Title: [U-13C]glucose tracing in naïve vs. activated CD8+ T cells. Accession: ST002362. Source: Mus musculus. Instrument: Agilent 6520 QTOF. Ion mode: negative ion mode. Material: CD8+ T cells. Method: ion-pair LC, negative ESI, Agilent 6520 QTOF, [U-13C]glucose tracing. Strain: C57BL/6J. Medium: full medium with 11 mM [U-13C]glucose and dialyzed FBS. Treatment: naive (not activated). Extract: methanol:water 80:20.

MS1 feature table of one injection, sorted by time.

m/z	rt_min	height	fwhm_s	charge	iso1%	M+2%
182.996	3.99	1.1e3	1	-	-	-
191.072	4.00	3.2e3	7	-	-	-
59.013	4.00	2.8e3	14	-	-	-
205.051	4.00	2.5e3	2	-	-	-
277.001	4.00	2.0e3	10	-	-	-
273.017	4.00	1.9e3	9	-	-	-
403.019	4.00	1.5e3	7	-	-	-
325.013	4.00	1.4e3	4	-	-	-
311.014	4.00	1.4e3	3	-	-	-
271.015	4.00	1.3e3	1	-	-	-
529.032	4.00	1.2e3	7	-	-	-
469.026	4.00	1.7e3	15	-	-	-
217.025	4.00	1.5e3	1	-	-	-
543.022	4.00	1.2e3	2	-	-	-
487.023	4.00	1.5e3	5	-	-	-
289.013	4.00	1.5e3	12	-	-	-
569.031	4.00	1.3e3	14	-	-	-
479.025	4.00	1.2e3	6	-	-	-
275.002	4.00	1.2e3	1	-	-	-
174.044	4.00	1.1e3	3	-	-	-
220.996	4.01	1.6e3	7	-	-	-
333.017	4.01	1.4e3	2	-	-	-
447.019	4.01	1.2e3	5	-	-	-
207.013	4.01	1.1e3	3	-	-	-
137.033	4.01	2.1e3	7	-	-	-
253.001	4.01	2.0e3	5	-	-	-
195.811	4.01	1.8e3	7	-	-	-
481.019	4.01	1.6e3	7	-	-	-
281.013	4.01	1.4e3	3	-	-	-
219.001	4.01	1.4e3	7	-	-	-
477.034	4.01	1.3e3	2	-	-	-
473.025	4.01	1.3e3	1	-	-	-
435.016	4.01	1.2e3	10	-	-	-
337.020	4.02	1.6e3	4	-	-	-
369.013	4.02	1.6e3	2	-	-	-
363.020	4.02	1.5e3	8	-	-	-
421.022	4.02	1.5e3	4	-	-	-
497.023	4.02	1.2e3	2	-	-	-
551.030	4.02	1.1e3	4	-	-	-
245.001	4.02	1.9e3	5	-	-	-
351.014	4.02	1.7e3	3	-	-	-
333.014	4.02	1.6e3	6	1	23	-
213.070	4.02	1.5e3	6	-	-	-
401.015	4.02	1.3e3	2	-	-	-
401.077	4.02	1.2e3	2	-	-	-
189.051	4.02	1.7e3	5	-	-	-
301.013	4.02	1.4e3	8	-	-	-
531.016	4.02	1.4e3	6	-	-	-
489.030	4.02	1.3e3	6	-	-	-
345.016	4.02	1.3e3	1	-	-	-
347.019	4.02	1.2e3	5	-	-	-
243.003	4.02	1.1e3	1	-	-	-
443.025	4.02	1.1e3	3	1	30	-
187.046	4.03	2.3e3	6	-	-	-
355.017	4.03	2.0e3	7	1	27	81
375.014	4.03	1.7e3	2	-	-	-
265.010	4.03	1.6e3	1	-	-	-
140.988	4.03	1.3e3	4	-	-	-
311.011	4.03	1.1e3	6	-	-	-
239.007	4.03	1.1e3	5	-	-	-
105.019	4.03	3.1e3	9	-	-	-
285.126	4.03	2.1e3	3	-	-	-
319.010	4.03	1.5e3	7	-	-	-
325.010	4.03	1.3e3	8	-	-	-
525.031	4.03	1.1e3	5	-	-	-
197.809	4.04	2.0e3	6	-	-	-
381.016	4.04	1.9e3	4	1	26	-
285.129	4.04	1.7e3	4	-	-	-
213.011	4.04	1.6e3	3	-	-	-
523.027	4.04	1.4e3	7	-	-	-
581.020	4.04	1.3e3	5	-	-	-
505.026	4.04	1.2e3	8	-	-	-
271.012	4.04	1.1e3	4	-	-	-
567.033	4.04	1.1e3	2	-	-	-
194.997	4.04	1.8e3	3	-	-	-
184.073	4.04	1.6e3	11	-	-	-
321.014	4.04	1.4e3	7	-	-	-
477.028	4.04	1.2e3	4	-	-	-
180.997	4.04	1.2e3	4	-	-	-
425.019	4.04	1.2e3	9	-	-	-
613.036	4.04	1.1e3	5	-	-	-
497.031	4.04	1.1e3	3	-	-	-
148.034	4.04	2.5e3	9	-	-	-
285.007	4.04	2.3e3	10	-	-	-
269.006	4.04	1.5e3	7	-	-	-
455.024	4.04	1.4e3	4	-	-	-
375.009	4.04	1.3e3	3	-	-	-
331.019	4.05	1.7e3	2	-	-	-
409.018	4.05	1.4e3	5	-	-	-
427.024	4.05	1.4e3	5	-	-	-
429.018	4.05	1.4e3	3	-	-	-
191.012	4.05	1.3e3	3	-	-	-
314.944	4.05	1.2e3	6	-	-	-
229.005	4.05	1.1e3	3	-	-	-
369.019	4.05	1.5e3	4	-	-	-
377.021	4.05	1.5e3	3	1	30	-
397.018	4.05	1.4e3	7	-	-	-
577.029	4.05	1.1e3	3	-	-	-
499.027	4.05	1.1e3	1	-	-	-
399.018	4.06	1.7e3	7	-	-	-
401.025	4.06	1.5e3	1	-	-	-
241.008	4.06	1.8e3	5	-	-	-
367.010	4.06	1.7e3	2	-	-	-
463.023	4.06	1.5e3	6	1	35	-
217.022	4.06	1.4e3	4	-	-	-
439.015	4.06	1.2e3	2	-	-	-
451.023	4.06	1.1e3	7	-	-	-
557.036	4.06	1.1e3	6	-	-	-
537.032	4.06	1.1e3	6	-	-	-
230.055	4.06	1.6e3	5	-	-	-
281.017	4.06	1.3e3	2	-	-	-
461.022	4.06	1.1e3	4	-	-	-
295.005	4.07	1.3e3	3	-	-	-
321.009	4.07	1.2e3	3	-	-	-
377.014	4.07	1.1e3	3	1	38	-
341.014	4.07	1.5e3	4	-	-	-
165.014	4.07	1.3e3	2	-	-	-
303.007	4.07	1.2e3	2	-	-	-
251.009	4.07	1.1e3	3	-	-	-
337.016	4.08	1.3e3	2	-	-	-
297.006	4.08	1.2e3	1	-	-	-
551.030	4.08	1.1e3	6	-	-	-
233.046	4.08	2.1e3	3	-	-	-
431.022	4.08	1.4e3	3	-	-	-
401.018	4.08	1.3e3	5	-	-	-
359.013	4.08	1.3e3	2	-	-	-
451.020	4.08	1.1e3	3	-	-	-
501.024	4.08	1.1e3	2	-	-	-
310.032	4.08	1.1e3	3	-	-	-
371.058	4.09	2.2e3	2	-	-	-
144.997	4.09	1.5e3	4	-	-	-
373.019	4.09	1.3e3	4	-	-	-
437.017	4.10	1.1e3	2	-	-	-
253.002	4.10	1.3e3	2	-	-	-
315.011	4.10	1.2e3	4	-	-	-
267.093	4.11	2.1e3	2	-	-	-
233.050	4.11	2.1e3	5	1	23	-
359.009	4.12	1.4e3	2	-	-	-
381.020	4.12	1.4e3	3	-	-	-
445.016	4.12	1.2e3	5	-	-	-
291.012	4.12	1.1e3	8	-	-	-
189.042	4.12	1.1e3	5	-	-	-
235.007	4.12	1.5e3	4	-	-	-
245.001	4.12	1.4e3	3	-	-	-
307.005	4.12	1.2e3	2	-	-	-
146.967	4.13	1.5e3	7	-	-	-
431.016	4.13	1.2e3	6	-	-	-
243.901	4.13	2.8e3	6	-	-	-
353.041	4.13	1.2e3	2	-	-	-
245.898	4.13	1.2e3	6	-	-	-
253.005	4.14	1.2e3	2	-	-	-
245.989	4.15	1.5e3	4	-	-	-
481.018	4.15	1.1e3	5	-	-	-
175.031	4.16	1.3e3	2	-	-	-
245.987	4.18	1.4e3	13	-	-	-
207.012	4.19	1.6e3	2	-	-	-
226.993	4.19	1.5e3	4	-	-	-
248.984	4.19	1.2e3	4	-	-	-
223.095	4.21	2.2e3	2	-	-	-
226.993	4.24	1.1e3	1	-	-	-
239.062	4.26	1.4e3	2	-	-	-
134.018	4.26	1.2e3	13	-	-	-
457.244	4.29	1.7e3	4	1	28	-
243.902	4.30	2.4e3	6	-	-	-
435.259	4.30	1.7e3	4	1	34	-
162.940	4.30	1.1e3	3	-	-	-
175.028	4.31	2.6e3	3	-	-	-
146.967	4.31	2.3e3	5	-	-	-
241.901	4.32	2.1e3	4	-	-	-
171.012	4.32	1.5e3	2	-	-	-
245.897	4.32	1.1e3	5	-	-	-
110.975	4.34	1.3e3	4	-	-	-
239.022	4.35	1.7e3	2	-	-	-
156.964	4.36	1.6e3	2	-	-	-
168.984	4.36	1.1e3	2	-	-	-
269.001	4.36	1.1e3	2	-	-	-
272.123	4.37	2.8e3	3	2	40	-
122.976	4.37	2.6e3	3	-	-	-
154.998	4.37	1.5e3	2	-	-	-
154.966	4.37	2.8e3	2	-	-	-
280.138	4.37	2.6e3	1	2	31	-
197.809	4.37	2.0e3	3	-	-	-
482.303	4.37	2.0e3	2	1	42	-
132.867	4.37	1.2e3	10	-	-	-
287.146	4.37	3.4e3	3	2	38	-
325.189	4.37	1.5e3	7	1	27	-
547.272	4.37	1.2e3	6	-	-	-
100.933	4.37	1.1e3	7	-	-	-
117.019	4.38	2.6e3	3	-	-	-
136.992	4.38	1.8e3	1	-	-	-
311.172	4.38	1.3e3	17	-	-	-
147.029	4.38	1.1e3	8	-	-	-
161.010	4.39	1.3e3	5	-	-	-
134.865	4.39	1.3e3	11	-	-	-
274.131	4.39	3.5e3	6	2	25	-
144.994	4.40	1.4e3	3	-	-	-
379.147	4.40	1.8e3	2	-	-	-
191.055	4.41	2.1e3	9	-	-	-
200.989	4.42	1.4e3	2	-	-	-
373.015	4.43	1.1e3	6	-	-	-
144.994	4.44	1.5e3	7	-	-	-
182.993	4.46	1.1e3	1	-	-	-
259.114	4.46	1.8e3	7	-	-	-
181.072	4.48	1.2e3	6	-	-	-
296.988	4.49	2.0e3	10	-	-	-
248.977	4.49	1.1e3	3	-	-	-
264.935	4.51	1.8e3	5	-	-	-
185.013	4.51	1.1e3	2	-	-	-
182.990	4.53	1.2e3	4	-	-	-
228.995	4.53	1.1e3	2	-	-	-
178.814	4.54	1.3e3	4	-	-	-
287.002	4.54	1.5e3	5	-	-	-
140.985	4.55	1.9e3	3	-	-	-
296.988	4.56	1.6e3	3	-	-	-
144.993	4.56	1.1e3	2	-	-	-
228.992	4.56	1.6e3	3	-	-	-
296.983	4.59	2.1e3	32	-	-	-
80.916	4.59	1.5e3	3	-	-	-
222.763	4.59	3.0e3	4	-	-	-
224.762	4.59	2.3e3	4	-	-	-
999.922	4.59	1.4e3	4	1	29	97
78.918	4.60	1.5e3	4	-	-	-
220.765	4.60	1.2e3	4	-	-	-
524.335	4.62	1.2e3	4	1	38	-
294.986	4.62	1.3e3	4	-	-	-
264.935	4.62	1.3e3	2	-	-	-
182.989	4.62	1.2e3	4	-	-	-
142.997	4.63	1.4e3	5	-	-	-
144.993	4.63	1.2e3	5	-	-	-
594.378	4.63	1.2e3	3	1	33	-
464.314	4.64	2.9e3	3	-	-	-
264.932	4.64	1.4e3	2	-	-	-
287.002	4.64	2.9e3	3	-	-	-
612.330	4.65	2.9e3	3	1	38	-
614.345	4.65	2.3e3	3	1	35	-
172.996	4.66	1.5e3	2	-	-	-
590.346	4.67	2.1e3	2	1	32	-
508.341	4.67	1.3e3	4	-	-	-
558.329	4.68	2.0e3	4	1	29	34
500.278	4.68	1.7e3	1	-	-	-
506.325	4.68	1.4e3	3	1	35	-
556.320	4.69	2.1e3	3	1	40	-
296.987	4.69	1.4e3	3	-	-	-
554.347	4.70	2.5e3	3	1	36	-
564.330	4.70	2.3e3	3	1	34	-
182.988	4.70	1.1e3	17	-	-	-
552.357	4.71	1.5e3	2	-	-	-
531.302	4.71	1.2e3	4	-	-	-
608.319	4.72	1.2e3	3	1	37	-
122.975	4.72	1.1e3	24	-	-	-
144.993	4.74	1.1e3	10	-	-	-
612.329	4.75	2.9e3	2	1	31	-
614.346	4.75	2.3e3	2	1	34	23
464.314	4.75	2.2e3	2	-	-	-
524.277	4.75	2.2e3	3	1	29	-
226.988	4.75	3.0e3	10	-	-	-
177.039	4.75	1.6e3	7	-	-	-
526.334	4.75	2.9e3	2	-	-	-
508.340	4.76	1.1e3	3	-	-	-
500.279	4.77	2.6e3	4	-	-	-
590.345	4.77	2.2e3	2	1	28	-
558.331	4.77	1.8e3	2	1	35	-
129.019	4.77	1.2e3	3	-	-	-
556.320	4.78	1.8e3	2	-	-	-
163.060	4.78	1.1e3	7	-	-	-
554.348	4.79	2.0e3	2	-	-	-
512.302	4.79	1.9e3	2	1	25	-
177.037	4.80	1.3e3	8	-	-	-
564.332	4.80	2.0e3	3	-	-	-
608.318	4.81	1.4e3	2	1	26	-
531.302	4.81	1.1e3	2	-	-	-
538.315	4.83	3.5e3	2	1	33	-
248.970	4.83	1.1e3	4	-	-	-
526.331	4.84	2.4e3	2	-	-	-
226.985	4.84	2.2e3	1	-	-	-
524.276	4.84	1.5e3	1	1	36	-
114.994	4.84	1.9e3	6	-	-	-
226.982	4.85	2.2e3	15	-	-	-
500.276	4.85	1.8e3	2	1	34	20
478.293	4.86	3.2e3	2	-	-	-
512.300	4.87	1.9e3	2	1	41	-
114.990	4.93	1.8e3	29	-	-	-
279.039	4.95	1.1e3	2	-	-	-
967.004	4.95	1.6e3	34	-	-	-
357.053	4.95	2.3e3	6	-	-	-
289.066	4.97	1.7e3	6	-	-	-
218.992	4.99	1.1e3	3	-	-	-
190.928	5.01	1.1e3	19	-	-	-
223.118	5.02	1.4e3	5	-	-	-
191.018	5.04	1.6e3	5	-	-	-
170.996	5.06	1.1e3	2	-	-	-
301.001	5.09	1.3e3	11	-	-	-
296.983	5.09	1.3e3	3	-	-	-
218.932	5.09	1.2e3	10	-	-	-
167.055	5.13	2.0e3	4	-	-	-
306.078	5.13	1.1e3	2	-	-	-
226.984	5.14	1.3e3	2	-	-	-
226.980	5.14	1.5e3	5	-	-	-
216.935	5.14	1.5e3	9	-	-	-
296.981	5.15	1.1e3	3	-	-	-
248.581	5.15	1.1e3	7	-	-	-
344.032	5.17	1.2e3	2	-	-	-
327.022	5.21	2.1e3	5	-	-	-
271.056	5.21	2.7e3	4	-	-	-
243.061	5.22	1.3e3	4	-	-	-
241.000	5.22	1.1e3	2	-	-	-
138.970	5.23	1.4e3	4	-	-	-
240.997	5.23	1.3e3	3	-	-	-
296.981	5.23	1.1e3	4	-	-	-
248.964	5.25	2.1e3	3	-	-	-
214.048	5.25	3.3e3	3	-	-	-
96.969	5.25	1.6e3	17	-	-	-
265.017	5.26	2.8e3	2	-	-	-
299.137	5.28	1.4e3	3	-	-	-
452.095	5.30	1.2e3	2	-	-	-
206.102	5.31	3.2e3	2	-	-	-
226.983	5.32	2.3e3	8	-	-	-
198.072	5.32	2.7e3	3	-	-	-
215.067	5.33	1.5e3	2	-	-	-
163.024	5.33	1.6e3	8	-	-	-
215.064	5.33	1.5e3	2	-	-	-
201.052	5.33	1.2e3	3	-	-	-
261.067	5.33	1.2e3	2	-	-	-
111.009	5.35	1.5e3	7	-	-	-
219.035	5.35	1.1e3	2	-	-	-
136.863	5.36	1.7e3	14	-	-	-
411.112	5.38	2.6e3	2	-	-	-
139.984	5.39	1.9e3	4	-	-	-
201.801	5.40	1.6e3	3	-	-	-
203.081	5.41	2.1e3	2	-	-	-
239.059	5.41	1.8e3	2	-	-	-
164.070	5.43	3.4e3	2	1	15	-
619.286	5.45	1.3e3	3	1	38	-
158.847	5.45	1.1e3	3	-	-	-
149.993	5.45	1.4e3	4	-	-	-
130.087	5.46	1.8e3	3	-	-	-
174.840	5.47	1.5e3	11	-	-	-
172.843	5.47	1.4e3	11	-	-	-
460.177	5.48	1.8e3	2	1	36	-
201.803	5.49	2.0e3	10	-	-	-
134.047	5.50	1.8e3	2	-	-	-
599.332	5.51	3.0e3	2	1	32	-
619.303	5.51	2.8e3	2	1	34	-
226.988	5.53	1.1e3	3	-	-	-
208.937	5.53	2.2e3	3	-	-	-
215.033	5.55	1.1e3	3	-	-	-
215.037	5.55	1.1e3	2	-	-	-
786.299	5.66	1.2e3	2	-	-	-
562.498	5.68	1.3e3	2	-	-	-
342.731	5.69	1.8e3	6	-	-	-
120.928	5.69	1.8e3	7	-	-	-
490.599	5.70	1.2e3	5	-	-	-
1229.909	5.71	1.5e3	9	1	16	-
1223.917	5.71	1.2e3	8	-	-	-
340.733	5.71	1.1e3	5	-	-	-
1225.914	5.71	1.6e3	9	1	17	106
1303.844	5.71	1.3e3	8	-	-	-
932.172	5.71	1.2e3	9	1	32	-
492.598	5.71	1.2e3	5	-	-	-
1301.846	5.72	1.5e3	8	-	-	-
266.800	5.72	1.1e3	6	-	-	-
1000.114	5.72	3.1e3	9	-	-	-
928.174	5.72	1.5e3	9	1	36	107
268.795	5.72	1.3e3	4	-	-	-
856.238	5.73	2.4e3	10	-	-	-
1010.104	5.73	2.0e3	9	-	-	-
858.237	5.73	1.9e3	9	-	-	-
786.307	5.73	1.5e3	6	-	-	-
1231.909	5.73	1.2e3	7	-	-	-
1299.852	5.73	1.1e3	8	-	-	-
1008.104	5.73	3.5e3	9	-	-	-
852.244	5.73	2.1e3	10	-	-	-
998.117	5.73	1.3e3	8	-	-	-
860.241	5.73	1.1e3	6	-	-	-
205.946	5.75	1.5e3	2	-	-	-
132.013	5.75	2.2e3	2	-	-	-
784.303	5.76	2.8e3	10	-	-	-
702.376	5.77	3.1e3	10	-	-	-
338.695	5.77	2.3e3	7	-	-	-
636.434	5.77	2.2e3	9	-	-	-
776.312	5.77	2.1e3	9	-	-	-
786.300	5.77	1.3e3	3	-	-	-
860.239	5.77	1.1e3	2	-	-	-
712.368	5.77	1.1e3	4	-	-	-
710.367	5.78	2.6e3	10	-	-	-
552.509	5.78	2.4e3	8	-	-	-
488.565	5.78	1.7e3	4	-	-	-
626.446	5.78	1.3e3	9	-	-	-
478.575	5.78	3.6e3	9	-	-	-
854.241	5.78	2.7e3	9	1	14	-
412.629	5.78	2.2e3	10	-	-	-
114.894	5.78	1.4e3	5	-	-	-
562.502	5.79	1.6e3	9	-	-	-
188.915	5.79	1.6e3	3	-	-	-
186.919	5.79	3.0e3	13	-	-	-
188.917	5.79	1.6e3	7	-	-	-
318.725	5.80	1.3e3	8	-	-	-
316.728	5.81	1.6e3	9	-	-	-
94.925	5.81	2.1e3	5	-	-	-
92.928	5.81	3.3e3	9	-	-	-
